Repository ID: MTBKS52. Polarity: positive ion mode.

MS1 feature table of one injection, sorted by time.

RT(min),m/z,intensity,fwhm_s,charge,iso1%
8.17,417.254,2.0e0,6,-,-
8.18,139.962,6.1e0,4,-,-
8.19,111.516,1.2e1,6,-,-
8.19,144.983,7.5e0,7,-,-
8.20,117.963,1.0e1,6,-,-
8.20,126.961,8.1e0,6,-,-
8.20,243.881,7.1e0,4,-,-
8.20,193.158,4.1e0,3,-,-
8.20,109.023,2.0e0,4,-,-
8.22,111.522,2.4e1,5,-,-
8.22,313.918,4.1e0,3,-,-
8.22,170.981,3.0e0,4,-,-
8.23,115.966,1.8e1,3,-,-
8.23,143.958,1.6e1,4,-,-
8.23,143.037,4.3e0,5,-,-
8.25,159.969,1.6e1,5,-,-
8.25,182.993,1.2e1,3,-,-
8.25,184.983,2.0e1,5,-,-
8.25,141.003,7.1e0,5,-,-
8.25,127.973,5.1e0,7,-,-
8.28,100.012,9.1e0,13,-,-
8.28,101.072,6.1e0,6,-,-
8.29,113.018,1.1e1,13,-,-
8.30,110.019,3.2e1,47,-,-
8.30,467.289,5.1e0,3,-,-
8.30,153.972,5.1e0,4,-,-
8.31,154.992,2.7e1,4,-,-
8.31,143.954,1.3e1,4,-,-
8.32,115.962,1.8e1,5,-,-
8.32,101.509,5.1e0,5,-,-
8.33,139.989,2.0e1,5,-,-
8.33,169.980,2.0e1,9,-,-
8.33,117.940,1.4e1,5,-,-
8.33,101.008,3.1e0,4,-,-
8.33,341.823,2.0e0,4,-,-
8.35,145.935,1.4e1,4,-,-
8.35,149.950,1.4e1,4,-,-
8.35,111.981,2.2e1,6,-,-
8.35,110.521,8.1e0,2,-,-
8.35,243.884,6.1e0,5,-,-
8.35,211.150,3.7e0,6,-,-
8.35,275.873,3.0e0,5,-,-
8.36,139.990,2.3e1,12,-,-
8.36,114.974,9.1e0,6,-,-
8.36,223.993,7.3e0,8,-,-
8.37,201.003,1.9e1,10,-,-
8.37,101.012,4.1e0,5,-,-
8.39,115.967,2.4e1,5,-,-
8.39,109.516,2.0e0,6,-,-
8.40,112.959,1.3e1,5,-,-
8.41,171.993,2.2e1,4,-,-
8.41,147.965,6.1e0,5,-,-
8.41,100.011,6.1e0,5,-,-
8.42,143.042,4.1e0,5,-,-
8.43,158.002,1.6e1,7,-,-
8.43,116.972,5.1e0,4,-,-
8.43,127.965,4.1e0,6,-,-
8.44,102.137,4.1e0,2,-,-
8.45,112.517,1.1e1,5,-,-
8.45,153.016,5.1e0,5,-,-
8.45,403.823,3.0e0,3,-,-
8.46,182.986,2.5e1,5,-,-
8.46,145.932,1.4e1,6,-,-
8.46,114.971,1.6e1,4,-,-
8.46,143.966,1.5e1,4,-,-
8.46,228.194,1.4e1,3,-,-
8.46,153.989,8.1e0,4,-,-
8.46,102.013,4.1e0,7,-,-
8.49,159.968,1.4e1,4,-,-
8.49,140.994,1.1e1,6,-,-
8.49,113.015,9.1e0,4,-,-
8.49,148.968,4.1e0,2,-,-
8.49,453.786,4.1e0,6,-,-
8.51,102.033,4.1e0,5,-,-
8.51,102.505,4.1e0,4,-,-
8.51,208.953,3.0e0,3,-,-
8.52,169.984,2.1e1,2,-,-
8.52,130.016,7.6e0,3,-,-
8.52,102.013,4.1e0,7,-,-
8.53,131.966,5.1e0,3,-,-
8.53,453.786,4.1e0,6,-,-
8.53,102.017,3.0e0,5,-,-
8.53,262.862,3.0e0,3,-,-
8.54,111.522,1.9e1,6,-,-
8.55,142.990,4.1e0,6,-,-
8.55,146.971,4.1e0,7,-,-
8.55,153.132,3.0e0,3,-,-
8.56,143.963,1.8e1,7,-,-
8.56,129.962,5.1e0,4,-,-
8.57,169.980,2.0e1,12,-,-
8.57,114.971,1.3e1,4,-,-
8.57,313.901,3.0e0,4,-,-
8.60,100.013,1.0e1,8,-,-
8.61,159.967,1.6e1,3,-,-
8.61,126.966,8.3e0,6,-,-
8.61,160.968,4.1e0,2,-,-
8.61,195.912,3.0e0,5,-,-
8.62,182.983,2.3e1,7,-,-
8.62,512.812,3.0e0,4,-,-
8.63,100.007,8.3e0,3,-,-
